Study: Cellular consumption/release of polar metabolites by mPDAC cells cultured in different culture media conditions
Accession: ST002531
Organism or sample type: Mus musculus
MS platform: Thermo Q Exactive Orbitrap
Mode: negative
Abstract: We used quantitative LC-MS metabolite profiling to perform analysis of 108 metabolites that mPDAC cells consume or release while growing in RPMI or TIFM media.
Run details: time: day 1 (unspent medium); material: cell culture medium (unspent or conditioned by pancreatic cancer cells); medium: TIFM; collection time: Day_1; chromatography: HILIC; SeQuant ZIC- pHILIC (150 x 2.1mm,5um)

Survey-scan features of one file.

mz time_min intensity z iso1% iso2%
172.967 15.07 3.8e4 - - -
99.926 15.07 3.7e4 - - -
159.477 15.09 3.4e4 - - -
94.994 15.11 1.5e5 - - -
136.045 15.11 4.8e4 - - -
423.970 15.15 3.3e4 - - -
274.890 15.17 2.0e4 - - -
137.029 15.17 1.9e4 - - -
290.896 15.19 1.4e5 - - -
291.896 15.19 3.7e4 - - -
118.928 15.25 6.0e4 - - -
428.841 15.25 5.7e4 - - -
143.917 15.25 4.8e4 - - -
159.482 15.25 3.8e4 - - -
274.883 15.27 1.2e5 - - -
446.852 15.27 4.7e4 - - -
176.896 15.27 4.1e4 - - -
78.920 15.27 4.0e4 - - -
115.005 15.27 3.9e4 - - -
275.882 15.27 2.3e4 - - -
350.864 15.29 2.4e5 - - -
193.913 15.29 2.4e4 - - -
380.866 15.29 2.0e4 - - -
273.885 15.31 2.6e5 - - -
117.930 15.31 2.6e5 - - -
114.935 15.31 1.0e5 - - -
270.891 15.31 7.0e4 - - -
423.931 15.31 4.6e4 - - -
236.873 15.31 2.3e4 - - -
135.032 15.31 2.1e4 - - -
865.172 15.33 2.2e4 - - -
196.905 15.35 2.6e5 - - -
94.994 15.37 1.7e5 - - -
194.917 15.37 5.8e4 - - -
136.045 15.37 4.4e4 - - -
159.478 15.39 3.6e4 - - -
197.912 15.39 2.0e4 - - -
94.978 15.41 1.3e5 - - -
194.898 15.41 5.9e4 - - -
194.900 15.41 4.6e4 - - -
172.952 15.41 4.5e4 - - -
197.905 15.41 4.4e4 - - -
352.861 15.43 5.0e4 - - -
351.863 15.47 6.6e4 - - -
112.938 15.49 1.1e5 - - -
88.041 15.49 2.4e4 - - -
430.839 15.51 2.6e4 - - -
423.938 15.59 3.5e4 - - -
369.874 15.59 2.3e4 - - -
637.922 15.61 2.8e4 - - -
334.968 15.61 2.2e4 - - -
189.079 15.61 2.1e4 - - -
172.967 15.64 4.2e4 - - -
553.711 15.64 2.0e4 - - -
523.382 15.66 1.9e4 - - -
136.045 15.68 3.4e4 - - -
334.961 15.68 2.3e4 - - -
159.485 15.70 3.5e4 - - -
154.961 15.70 2.0e4 - - -
115.005 15.72 3.9e4 - - -
637.937 15.74 2.7e4 - - -
157.052 15.74 1.9e4 - - -
74.025 15.74 1.9e4 - - -
211.099 15.76 2.2e4 - - -
448.849 15.78 2.0e4 - - -
159.481 15.82 3.6e4 - - -
159.423 15.82 1.9e4 - - -
260.876 15.84 3.4e4 - - -
118.943 15.84 2.2e4 - - -
252.926 15.86 2.2e4 - - -
156.068 15.86 2.0e4 - - -
115.005 15.88 3.6e4 - - -
164.037 15.88 1.9e4 - - -
238.894 15.92 2.0e5 - - -
172.952 15.92 4.3e4 - - -
423.942 15.92 3.8e4 - - -
200.953 15.92 1.9e4 - - -
753.671 15.96 2.0e4 - - -
318.861 15.98 4.7e4 - - -
124.003 15.98 2.3e4 - - -
94.994 16.04 2.1e5 - - -
115.004 16.04 3.9e4 - - -
194.898 16.04 2.5e4 - - -
94.991 16.06 5.0e4 - - -
172.952 16.06 4.7e4 - - -
94.973 16.06 4.7e4 - - -
297.920 16.06 2.1e4 - - -
94.994 16.14 2.0e5 - - -
159.482 16.20 2.7e4 - - -
124.041 16.20 2.1e4 - - -
398.828 16.22 2.2e4 - - -
257.927 16.24 2.1e4 - - -
637.903 16.26 3.1e4 - - -
334.971 16.26 2.2e4 - - -
423.938 16.30 2.7e4 - - -
115.005 16.32 4.3e4 - - -
668.123 16.32 2.2e4 - - -
865.185 16.32 2.0e4 - - -
